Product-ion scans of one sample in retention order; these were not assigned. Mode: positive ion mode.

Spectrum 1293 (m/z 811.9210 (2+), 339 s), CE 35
mass:
666.1500,666.8484,680.1739,680.9240,723.4981,728.6330,736.7292,737.4521,788.8211,789.5186,793.8561,794.5388,1066.6150,1067.5605,1164.4841,1165.5808,1166.5530,1223.5060
I(rel):
6,8,25,40,9,6,42,100,15,7,6,6,6,6,5,10,13,6

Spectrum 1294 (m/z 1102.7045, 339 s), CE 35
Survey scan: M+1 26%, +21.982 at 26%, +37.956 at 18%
mass:
339.3834,485.2172,486.3395,607.3481,608.3562,632.2096,633.3574,647.2776,648.3202,665.2593,666.2632,892.4629,893.4296,971.3337,1043.2466,1044.3901,1083.6409,1084.6697
I(rel):
7,18,20,6,8,5,6,21,23,93,100,11,8,7,5,25,15,49

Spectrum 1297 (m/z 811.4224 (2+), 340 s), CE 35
mass:
666.4841,680.2424,680.9811,722.8283,723.5564,736.7667,737.4709,788.5359,793.2587,793.9805,802.0734,1065.5184,1066.4958,1164.4567,1165.5490,1166.5624,1222.5325,1223.5908
I(rel):
15,50,17,17,5,100,34,23,6,7,5,6,8,8,23,6,9,5

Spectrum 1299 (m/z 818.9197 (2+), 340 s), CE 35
mass:
472.2310,666.0497,680.0814,736.3047,737.0791,744.5847,777.8152,778.5237,786.3472,787.0608,801.1703,801.9229,808.4185,994.3945,1065.4785,1164.5095,1165.4838,1221.5446
I(rel):
17,32,100,66,59,21,68,39,96,94,35,17,15,16,33,64,38,25

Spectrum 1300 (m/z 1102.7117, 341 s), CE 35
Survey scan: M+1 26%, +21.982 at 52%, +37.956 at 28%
mass:
339.2278,485.3242,486.2376,487.2433,607.3361,608.3529,647.2196,648.2949,665.2220,666.3446,892.4456,893.3948,971.5253,1043.8240,1044.4423,1074.4979,1084.0941,1084.7083
I(rel):
10,16,17,8,9,12,16,26,64,100,16,7,8,6,27,5,8,36

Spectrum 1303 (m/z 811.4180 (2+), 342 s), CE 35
mass:
666.3115,680.0190,680.6193,722.9944,727.7147,736.4111,737.0422,788.4697,793.9809,1065.3340,1066.4641,1164.6836,1165.5675,1166.5415,1222.6411
I(rel):
16,23,46,21,5,25,100,20,8,5,8,11,19,5,11

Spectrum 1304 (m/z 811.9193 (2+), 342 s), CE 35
mass:
666.2111,666.9312,680.1425,681.0041,723.5205,728.5610,736.8557,737.5726,738.3533,788.9663,793.7811,794.4446,1066.6060,1164.4376,1165.5195,1166.5554,1222.5291,1223.6039
I(rel):
10,14,27,54,13,5,57,100,7,31,6,7,6,6,14,17,6,7

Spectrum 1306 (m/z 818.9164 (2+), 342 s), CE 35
mass:
472.2398,665.8575,666.5184,679.8242,680.4706,722.3136,723.1030,736.6248,744.2933,745.0474,778.0059,786.6414,787.4506,801.0827,1065.4222,1164.5103,1165.4768,1221.5416
I(rel):
8,15,12,36,33,9,12,71,9,10,50,100,15,15,17,42,28,11

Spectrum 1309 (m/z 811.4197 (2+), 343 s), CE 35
mass:
666.1915,680.2452,680.9632,722.7641,736.7689,737.4604,788.3157,789.1315,793.5710,1065.4042,1066.5364,1164.6533,1165.5593,1166.5640,1222.5271
I(rel):
13,49,15,11,100,29,16,5,13,4,9,9,14,5,8

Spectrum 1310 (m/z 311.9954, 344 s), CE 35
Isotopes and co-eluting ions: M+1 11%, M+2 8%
mass:
176.9957,204.0403,205.9972,210.0384,211.0814,246.0131,247.0565,248.0698,269.9085,283.9701
I(rel):
6,21,9,5,6,57,9,26,48,100

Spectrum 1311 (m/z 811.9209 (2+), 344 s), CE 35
mass:
666.1610,666.9177,680.2104,680.9133,722.8514,723.6008,728.5663,736.7515,737.4668,788.9523,794.5082,802.6465,1066.4652,1067.4354,1164.4766,1165.4491,1166.5090,1223.5066
I(rel):
6,14,24,50,6,11,6,43,100,25,9,6,6,6,7,12,16,8

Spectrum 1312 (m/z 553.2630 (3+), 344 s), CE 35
mass:
451.5752,457.2158,466.4478,481.4609,527.8964,529.4240,538.3843,541.8901,575.2687,621.9269,631.7923,632.4688,676.2592,676.9807,681.9603,690.5334,701.3635,747.0812
I(rel):
20,26,17,19,14,17,17,47,19,14,38,16,22,25,22,100,20,23

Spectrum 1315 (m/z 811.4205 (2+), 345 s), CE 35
mass:
666.2773,666.9323,680.3902,723.0073,728.5948,736.7813,737.4601,788.5578,793.6588,794.4753,1066.4587,1164.4945,1165.4646,1166.4536,1222.4901
I(rel):
13,6,58,16,5,100,28,21,6,5,6,8,16,5,9

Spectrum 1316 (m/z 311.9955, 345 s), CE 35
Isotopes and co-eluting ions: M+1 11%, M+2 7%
mass:
176.9973,204.0549,206.0134,211.0699,242.0749,246.0312,247.0154,248.0489,269.8892,283.9955
I(rel):
6,20,9,5,4,59,7,30,52,100

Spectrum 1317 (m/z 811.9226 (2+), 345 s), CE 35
mass:
666.0474,666.7697,680.1729,680.9576,723.5359,736.6744,737.4526,738.4926,789.0246,793.8472,794.5600,802.6085,1067.4508,1164.6405,1165.5538,1166.5444,1222.6134,1223.5405
I(rel):
6,9,18,34,9,23,100,5,22,6,5,5,5,5,7,17,5,7

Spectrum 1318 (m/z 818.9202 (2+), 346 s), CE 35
mass:
472.2111,665.8118,680.0714,681.0991,722.5403,736.5570,744.2642,778.0375,786.5991,787.5146,800.8167,801.6039,1065.4662,1066.5608,1164.5366,1165.5463,1221.4705,1222.5203
I(rel):
9,11,52,6,7,74,6,38,100,16,10,15,14,7,37,15,13,8

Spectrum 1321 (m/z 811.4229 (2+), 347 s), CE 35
mass:
666.4523,680.2538,681.0364,722.9244,736.9562,788.3618,793.5291,1066.4963,1164.4656,1165.5750,1222.4565
I(rel):
10,31,13,11,100,14,7,5,6,15,8

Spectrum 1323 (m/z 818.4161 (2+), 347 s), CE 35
mass:
665.9297,680.0292,722.4302,727.5615,736.5005,744.5388,777.8096,778.4341,786.5934,800.7377,801.4798,808.4661,994.3755,1065.4454,1164.4990,1165.5259,1221.5580,1358.6454
I(rel):
16,53,8,8,87,13,41,20,100,11,9,8,11,21,43,18,14,8

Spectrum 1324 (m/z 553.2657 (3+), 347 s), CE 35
mass:
451.3123,457.0644,468.0610,481.3583,498.3571,533.4919,538.3957,541.7289,542.5305,575.5283,631.9915,676.6052,681.9778,690.2469,690.9927,701.3647,733.0466,747.0755
I(rel):
23,29,23,25,27,61,37,72,34,58,93,44,38,82,100,38,33,23

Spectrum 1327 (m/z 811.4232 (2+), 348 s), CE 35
mass:
308.2743,666.2726,667.0551,680.2446,681.0080,723.0336,728.0536,736.7823,737.4531,788.3893,788.9917,793.6911,1065.4531,1066.4731,1164.5203,1165.5355,1166.5149,1222.6111
I(rel):
4,12,5,56,19,18,8,100,37,15,9,11,6,8,9,20,8,8

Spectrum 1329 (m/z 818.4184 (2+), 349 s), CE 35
mass:
472.3628,571.3415,642.3141,666.0457,680.0054,722.7128,736.4838,744.2659,777.9865,786.6319,801.0474,994.4965,1065.4558,1066.4946,1164.5325,1165.6404,1221.5449,1358.6395
I(rel):
7,5,5,18,42,9,65,9,47,100,18,10,15,7,40,23,12,9

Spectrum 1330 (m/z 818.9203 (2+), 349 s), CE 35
mass:
472.2025,665.9891,680.1321,722.4327,736.2922,736.8928,744.4412,778.0261,786.4186,787.0478,800.9963,808.4330,994.6384,1065.3875,1164.5106,1165.5734,1221.4821,1222.5278
I(rel):
17,33,93,26,97,62,26,95,100,90,21,15,17,32,62,36,19,12

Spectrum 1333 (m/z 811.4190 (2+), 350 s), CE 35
mass:
666.2576,680.3031,681.0496,722.9879,728.4467,736.7403,737.4534,788.5228,793.6274,995.3925,1065.4240,1066.4417,1164.4690,1165.4980,1166.5583,1222.5730
I(rel):
15,49,11,15,5,100,31,29,12,5,5,7,9,14,7,6

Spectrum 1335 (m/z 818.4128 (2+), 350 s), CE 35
mass:
472.2512,665.7714,680.0111,687.6396,722.3182,736.5388,744.2537,777.4281,778.0903,786.6011,800.7993,801.5920,994.4539,1065.4822,1164.4712,1165.5950,1221.5317,1358.5883
I(rel):
8,11,58,8,10,80,8,9,49,100,12,12,10,17,42,17,15,8

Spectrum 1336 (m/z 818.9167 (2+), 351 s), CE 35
mass:
472.2597,666.0865,680.0529,681.0915,736.5301,744.5438,777.7842,778.5381,786.3720,787.0583,801.0201,801.9119,994.4307,1065.4055,1066.4581,1164.5173,1165.5737,1221.5353
I(rel):
11,25,68,12,100,13,47,37,64,84,18,11,16,23,15,49,29,17

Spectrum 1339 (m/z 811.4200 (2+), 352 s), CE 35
mass:
666.2416,667.1674,680.1928,681.0482,722.8117,728.0905,736.7615,737.4672,788.5126,793.5989,1065.3658,1066.4146,1164.5327,1165.5089,1166.5995,1221.6083,1222.5450
I(rel):
13,6,52,14,15,7,100,41,22,10,6,8,9,21,5,5,11

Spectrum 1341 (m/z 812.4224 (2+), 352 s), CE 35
mass:
667.2310,680.4589,681.3264,723.8355,728.9490,736.7608,737.7982,789.2712,790.0889,794.6091,1066.5046,1067.4534,1165.4275,1166.5129,1167.5039,1223.4805
I(rel):
12,27,36,8,5,22,100,17,8,12,5,4,9,9,12,4

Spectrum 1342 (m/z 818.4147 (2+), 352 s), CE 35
mass:
472.2805,665.9841,680.0274,722.3334,736.5257,744.5071,777.8361,778.4395,786.5835,800.7819,801.6696,808.5021,994.4290,1065.5245,1164.5607,1165.5062,1221.5400,1222.5607
I(rel):
9,15,53,9,63,12,36,11,100,10,10,7,11,15,38,14,15,7

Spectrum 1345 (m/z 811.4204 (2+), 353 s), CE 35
mass:
666.2037,680.2932,681.0048,722.7919,723.6066,728.1874,736.8157,737.5272,788.3879,789.0775,793.7220,1065.5903,1066.5431,1164.4763,1165.5134,1166.4729,1222.5789
I(rel):
8,49,10,11,5,5,100,22,14,8,7,5,6,7,15,7,10

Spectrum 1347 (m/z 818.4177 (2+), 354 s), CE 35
mass:
666.0338,680.0384,680.9392,688.1259,722.5119,736.3167,737.0822,744.5820,777.8290,778.5453,786.5887,787.6090,801.0943,1065.4607,1164.4847,1165.5261,1221.4609,1222.5972
I(rel):
16,44,8,9,10,40,40,11,31,25,100,8,13,14,38,21,11,8

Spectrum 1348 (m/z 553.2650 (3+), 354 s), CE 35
mass:
425.7939,451.3884,457.1803,489.4586,533.5013,538.4800,541.5333,542.2733,575.5148,621.7701,631.7242,632.4634,676.5566,681.6566,690.5578,701.6199,732.9454,747.1167
I(rel):
14,13,21,12,26,18,14,22,31,15,48,29,33,15,100,36,15,15

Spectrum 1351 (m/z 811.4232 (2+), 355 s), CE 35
mass:
666.2610,680.2865,681.0281,722.9461,728.2339,736.3348,737.0180,788.3427,789.0880,793.6472,802.2029,1066.4061,1164.3907,1165.5513,1222.5176
I(rel):
13,39,11,12,5,11,100,16,7,9,5,6,5,15,8

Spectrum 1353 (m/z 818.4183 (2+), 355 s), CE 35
mass:
472.2671,665.7844,680.0916,722.5779,736.5203,737.4550,744.3841,778.0543,786.6003,787.4545,800.9193,801.5897,994.4134,1065.4164,1066.5083,1164.4977,1165.5474,1221.5461
I(rel):
9,13,55,16,91,12,12,55,100,18,10,18,9,16,11,43,28,13

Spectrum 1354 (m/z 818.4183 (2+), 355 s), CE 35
mass:
472.3224,666.0566,680.0338,687.7388,722.5812,736.4724,744.3281,777.4799,778.1059,786.6115,801.1068,994.5727,1065.4990,1164.5420,1165.6071,1221.4822,1358.5333,1359.6156
I(rel):
10,13,54,7,15,69,8,10,45,100,16,10,20,38,19,15,8,7

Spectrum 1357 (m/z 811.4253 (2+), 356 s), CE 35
mass:
666.4791,680.2484,680.9960,722.8636,723.6036,736.7756,737.4772,788.5255,793.5896,802.0569,995.3970,1065.4639,1066.4189,1164.5115,1165.5438,1166.5532,1221.5090,1222.5525
I(rel):
13,52,14,12,5,100,33,23,12,4,4,4,7,9,18,6,5,8

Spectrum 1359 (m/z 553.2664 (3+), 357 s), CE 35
mass:
425.7356,457.1094,460.8035,532.2921,533.5381,541.9880,575.2706,631.7501,632.5248,676.2804,677.0250,681.6502,690.2904,690.9130,691.5336,701.5478,733.1395,747.0302
I(rel):
25,56,24,42,43,73,47,53,46,27,33,34,100,94,29,47,40,30

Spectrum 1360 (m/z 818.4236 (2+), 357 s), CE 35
mass:
666.0203,680.0574,687.7462,722.2923,722.9196,727.8453,736.5705,777.7917,778.5233,786.3652,787.0381,801.2076,1065.4646,1066.5443,1164.5494,1165.5938,1221.5082,1358.6487
I(rel):
22,70,9,14,10,14,100,44,17,76,48,14,19,10,50,25,19,10

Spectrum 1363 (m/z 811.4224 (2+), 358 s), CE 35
mass:
665.8556,666.5003,680.1821,680.9824,722.7587,736.7245,737.4248,788.2860,793.2773,794.1570,1065.4639,1066.4609,1164.4681,1165.5193,1166.5251,1221.5420,1222.6001
I(rel):
5,12,50,12,13,100,25,18,7,6,6,7,12,15,5,5,6

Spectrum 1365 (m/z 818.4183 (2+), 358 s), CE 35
mass:
472.1912,571.2623,666.0477,680.0500,722.5280,736.5290,777.7704,778.4924,786.5773,800.7574,801.5804,994.4891,1065.4603,1164.4885,1165.6289,1221.5635,1222.6311,1358.5892
I(rel):
9,8,22,52,19,67,50,16,100,9,12,10,23,40,17,13,9,9

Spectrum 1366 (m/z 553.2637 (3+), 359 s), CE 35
mass:
425.8469,457.0585,481.1799,532.2028,533.4790,541.8315,575.2028,622.1793,630.5234,631.7521,632.4857,676.4036,677.1035,681.6928,690.5221,701.6078,733.1428,747.0557
I(rel):
23,25,16,22,32,35,31,21,13,33,23,22,16,17,100,32,28,13

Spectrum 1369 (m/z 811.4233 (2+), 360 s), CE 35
mass:
666.2425,680.3381,681.0381,723.0580,736.9338,788.5419,793.2720,794.0140,1066.3943,1164.5876,1165.5144,1222.5326
I(rel):
10,42,12,14,100,20,4,7,6,8,16,6

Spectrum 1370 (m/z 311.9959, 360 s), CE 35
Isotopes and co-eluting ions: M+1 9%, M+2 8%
mass:
177.0890,204.0153,206.0803,209.1129,210.0332,211.1330,246.0188,247.1136,248.0510,249.0815,270.0107,283.9663
I(rel):
6,21,11,4,4,5,56,9,26,4,45,100

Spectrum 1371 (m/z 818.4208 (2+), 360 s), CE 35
mass:
666.0397,679.7979,680.4980,722.3916,736.5570,744.3699,777.7914,778.4222,786.6144,800.8002,801.5218,994.3952,1065.4495,1164.5026,1165.4927,1221.5219,1222.5051,1358.5568
I(rel):
24,38,18,9,76,15,39,14,100,19,15,11,16,39,22,19,11,12

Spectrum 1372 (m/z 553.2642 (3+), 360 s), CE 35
mass:
425.8831,457.1572,460.6467,481.1187,533.3076,538.2750,541.6211,542.2847,575.5616,622.0073,631.9975,676.5188,682.1156,690.5342,691.5311,701.6113,733.1500,747.0937
I(rel):
19,22,16,13,21,14,14,26,38,20,41,30,16,100,19,28,29,18

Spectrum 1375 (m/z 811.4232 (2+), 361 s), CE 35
mass:
666.3115,680.3503,681.4492,722.8481,723.4970,727.9545,736.7790,737.4804,788.5753,793.9514,802.1620,995.5226,1065.4990,1066.4915,1164.5247,1165.6160,1166.6610,1222.4667
I(rel):
19,70,4,12,5,5,100,38,21,11,7,4,5,7,9,20,5,10

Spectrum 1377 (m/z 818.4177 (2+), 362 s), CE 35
mass:
472.2884,665.9319,680.0037,722.6461,736.5527,744.2673,777.7700,778.4285,786.6110,801.0609,808.3655,994.3925,1065.4597,1066.5330,1164.5020,1165.5094,1221.5422,1358.5812
I(rel):
8,15,56,13,70,12,42,14,100,20,7,10,22,8,40,17,17,10

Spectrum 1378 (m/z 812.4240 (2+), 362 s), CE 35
mass:
666.7880,667.6274,679.9844,680.6345,681.3815,722.9676,723.9628,729.2583,737.0765,737.9096,789.4733,794.6428,795.2463,1067.4144,1165.3972,1166.4631,1167.5411,1224.5640
I(rel):
12,10,5,30,36,6,14,8,52,100,27,15,6,6,11,13,12,8

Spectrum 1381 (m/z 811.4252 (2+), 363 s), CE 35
mass:
666.1926,680.2989,681.0063,722.8522,723.6620,736.7759,737.4821,788.3496,789.0573,793.5789,802.1121,1066.5759,1164.4758,1165.5205,1166.5508,1222.5443,1223.5713
I(rel):
13,56,12,15,6,100,31,19,9,10,4,6,7,20,6,10,4

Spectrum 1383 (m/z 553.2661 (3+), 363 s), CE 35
mass:
457.0965,498.6181,519.7869,529.4313,532.5543,533.5588,538.4611,541.7727,575.4683,622.4445,631.7277,632.5617,676.5534,681.6314,690.5541,691.4071,701.6489,732.9950
I(rel):
18,15,11,12,13,23,20,32,30,17,39,28,30,17,100,14,25,27

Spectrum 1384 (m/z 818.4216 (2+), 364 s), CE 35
mass:
665.7811,666.5635,680.0464,722.5971,727.6109,736.2849,736.8869,744.2269,777.7741,778.4233,786.5695,801.0452,994.4570,1065.4775,1164.5366,1165.5994,1221.5172,1358.6334
I(rel):
11,8,59,12,8,47,29,9,38,17,100,21,11,18,43,18,15,7

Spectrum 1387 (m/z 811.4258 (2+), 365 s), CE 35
mass:
666.2324,680.2326,681.0280,722.8256,723.5703,728.0562,736.7471,737.4883,788.3566,789.0967,793.3558,794.1824,1065.5073,1066.5148,1164.5731,1165.5068,1166.4785,1222.5726
I(rel):
12,46,16,11,5,5,100,36,17,11,5,7,4,8,8,19,4,8

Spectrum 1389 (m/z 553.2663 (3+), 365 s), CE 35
mass:
425.9002,451.3540,457.1161,532.0886,533.8965,538.4104,541.8676,575.4019,621.9973,630.4371,631.9697,676.2969,677.0404,681.6362,690.3060,690.9794,701.5563,733.0715
I(rel):
38,29,30,25,22,33,59,58,46,20,82,24,27,23,100,99,36,44

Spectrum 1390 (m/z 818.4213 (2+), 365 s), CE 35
mass:
472.2857,665.9701,679.9976,687.7596,722.4194,736.5513,744.3820,777.8383,778.4612,786.5764,801.0867,994.4966,1065.4570,1066.5239,1164.5460,1165.6288,1221.5352,1222.6560
I(rel):
10,21,49,6,9,69,14,35,14,100,16,9,17,6,42,16,13,7

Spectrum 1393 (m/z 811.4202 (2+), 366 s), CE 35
mass:
665.8967,666.5610,680.2667,681.0871,722.8830,727.7822,736.7599,737.4464,788.7007,793.2024,794.0528,802.0656,1065.4355,1066.4520,1164.5679,1165.5437,1166.5607,1222.5867
I(rel):
5,13,53,12,11,5,100,28,22,7,8,5,5,7,10,19,6,9

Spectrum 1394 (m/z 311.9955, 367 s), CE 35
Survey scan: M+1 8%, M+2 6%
mass:
177.0223,204.0285,206.0038,210.1227,211.1661,246.0662,247.2159,248.1195,249.1646,269.9010,284.0115
I(rel):
8,17,13,6,6,53,9,27,4,50,100

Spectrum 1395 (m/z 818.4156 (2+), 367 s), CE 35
mass:
666.0158,680.0729,722.5330,736.2436,736.9711,744.6329,777.8205,778.5989,786.3566,787.0673,800.9748,994.4065,1065.4148,1066.4819,1164.5288,1165.5291,1221.5120,1222.4807
I(rel):
28,85,18,68,62,19,58,48,100,93,31,14,34,19,62,32,21,15

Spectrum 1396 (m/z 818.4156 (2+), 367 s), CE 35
mass:
666.0607,680.0439,687.7364,722.4396,727.7213,736.2411,736.9676,744.5218,777.8001,778.4800,786.5602,801.1474,994.4495,1065.5157,1066.5725,1164.5266,1165.4735,1221.5365
I(rel):
16,52,9,8,10,39,24,11,39,19,100,24,11,16,10,39,19,12

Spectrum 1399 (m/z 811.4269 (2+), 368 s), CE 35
mass:
666.2167,680.2238,680.9695,722.7630,723.7084,727.7329,736.7640,737.4916,788.3613,789.0130,793.2325,793.9585,802.1751,1066.4410,1164.5138,1165.4866,1166.4108,1222.5540
I(rel):
12,61,16,13,6,5,100,38,21,7,7,11,6,5,8,21,8,11

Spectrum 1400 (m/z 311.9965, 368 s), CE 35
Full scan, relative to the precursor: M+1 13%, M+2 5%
mass:
177.1194,204.1088,205.9590,210.0866,211.1528,245.9834,247.1968,248.0374,249.0680,269.8883,283.9691
I(rel):
4,18,9,5,5,53,9,29,5,46,100

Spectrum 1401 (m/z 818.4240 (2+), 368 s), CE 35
mass:
472.2514,665.7809,666.4636,680.0217,736.5677,744.3273,744.9620,777.8133,778.4589,786.6160,800.7712,801.5974,994.4708,1065.5565,1164.5544,1165.5872,1221.5000,1358.4998
I(rel):
11,13,9,58,67,15,9,33,20,100,9,16,9,16,44,20,15,12

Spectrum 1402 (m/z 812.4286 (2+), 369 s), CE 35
mass:
667.1566,680.2388,681.1404,681.8828,723.2056,724.0676,728.6290,737.0696,737.9459,789.3201,789.9964,794.6334,803.2397,1068.5203,1165.5024,1166.5410,1167.5490,1224.5089
I(rel):
16,22,54,7,10,11,5,55,100,22,6,13,6,6,12,12,11,7

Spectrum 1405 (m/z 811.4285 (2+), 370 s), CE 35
mass:
666.2404,680.2408,681.0346,723.0023,728.0644,736.9271,737.9260,788.5269,793.3442,794.0399,1065.6519,1066.4702,1164.5454,1165.5283,1166.5353,1222.6080
I(rel):
11,34,13,15,5,100,6,19,4,8,4,5,9,17,4,7

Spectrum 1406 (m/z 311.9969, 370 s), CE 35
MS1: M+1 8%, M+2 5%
mass:
177.0519,203.9638,206.0285,210.1609,246.0340,247.0775,248.1058,269.9147,284.0738
I(rel):
8,20,19,5,65,10,39,39,100

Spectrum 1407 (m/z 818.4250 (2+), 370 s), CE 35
mass:
472.3660,666.0721,680.1282,688.2926,736.3062,737.0732,744.6830,777.8925,778.6284,786.6537,787.4642,800.8582,801.5820,994.4617,1065.5242,1164.4335,1165.4504,1221.5381
I(rel):
9,9,57,9,43,35,14,39,20,100,11,15,14,10,20,31,18,10

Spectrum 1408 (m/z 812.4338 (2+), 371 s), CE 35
mass:
667.1619,680.5451,681.4058,723.1076,723.9311,736.8002,737.7432,738.5924,789.5652,794.8265,802.8869,996.4194,1067.5337,1165.6318,1166.5493,1167.5052,1222.4189,1223.7783
I(rel):
13,33,40,8,10,21,100,16,21,13,5,5,5,8,9,13,6,6

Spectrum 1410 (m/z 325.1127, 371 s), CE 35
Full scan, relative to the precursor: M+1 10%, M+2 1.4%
mass:
127.0818,144.9889,162.9659,247.0432,253.0005,258.9349,270.9999,288.2383,288.9214,307.0565
I(rel):
8,11,15,5,12,21,34,16,100,10

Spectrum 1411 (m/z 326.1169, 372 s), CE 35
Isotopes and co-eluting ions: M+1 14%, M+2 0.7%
mass:
145.1540,162.9828,164.0323,248.1125,254.0941,260.0128,271.9398,282.0910,289.8057,308.0190
I(rel):
5,7,5,5,10,10,26,5,100,5

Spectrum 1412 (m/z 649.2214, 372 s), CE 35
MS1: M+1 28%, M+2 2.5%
mass:
193.1283,253.0762,261.1962,271.1044,289.0942,324.9932
I(rel):
6,11,5,10,27,100

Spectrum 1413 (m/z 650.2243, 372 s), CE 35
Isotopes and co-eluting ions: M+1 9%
mass:
229.0089,260.0283,271.2757,272.2396,287.2220,289.7921,324.8875,326.0580,459.2170,487.8990,489.5049,530.0451,563.7885,568.2589,571.1024,575.4882,623.6326
I(rel):
27,42,30,48,25,23,40,100,22,33,27,24,20,45,33,55,66

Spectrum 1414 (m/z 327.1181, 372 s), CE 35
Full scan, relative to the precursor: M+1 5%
mass:
145.0819,250.9636,255.1558,258.9142,261.0844,271.0665,272.9969,283.1063,284.0224,288.8844,290.8587,308.9536
I(rel):
5,4,8,6,5,6,21,4,8,19,100,5

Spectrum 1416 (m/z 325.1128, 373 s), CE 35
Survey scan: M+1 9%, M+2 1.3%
mass:
127.1169,145.0602,162.8560,253.0051,259.0148,271.0688,288.8030,307.0237
I(rel):
6,9,12,8,11,25,100,6

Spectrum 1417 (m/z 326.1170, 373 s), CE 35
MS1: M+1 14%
mass:
144.9157,145.9647,162.9880,164.0193,248.2905,254.0513,259.7208,269.2693,272.0195,282.0511,289.1297,289.8658,307.8824
I(rel):
6,4,6,7,4,10,14,5,24,5,12,100,7

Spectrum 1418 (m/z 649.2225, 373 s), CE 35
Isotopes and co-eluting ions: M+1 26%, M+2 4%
mass:
241.2442,253.2419,288.9271,324.3657,325.0415,420.6862,504.4867,621.5662
I(rel):
4,12,7,5,100,7,5,8

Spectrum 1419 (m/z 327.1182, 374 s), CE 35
mass:
144.9346,162.8831,164.9653,250.9703,255.0145,260.8964,271.0963,272.9510,283.2027,284.0449,288.7730,290.0485,290.8087,309.0816
I(rel):
4,8,9,6,5,11,5,28,5,10,20,6,100,9

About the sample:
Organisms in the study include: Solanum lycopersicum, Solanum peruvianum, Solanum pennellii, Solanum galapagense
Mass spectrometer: LTQ-FT (Thermo Fisher Scientific)
Sample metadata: tissue: fruit; cultivar: LA3858; organism: Solanum peruvianum
Study: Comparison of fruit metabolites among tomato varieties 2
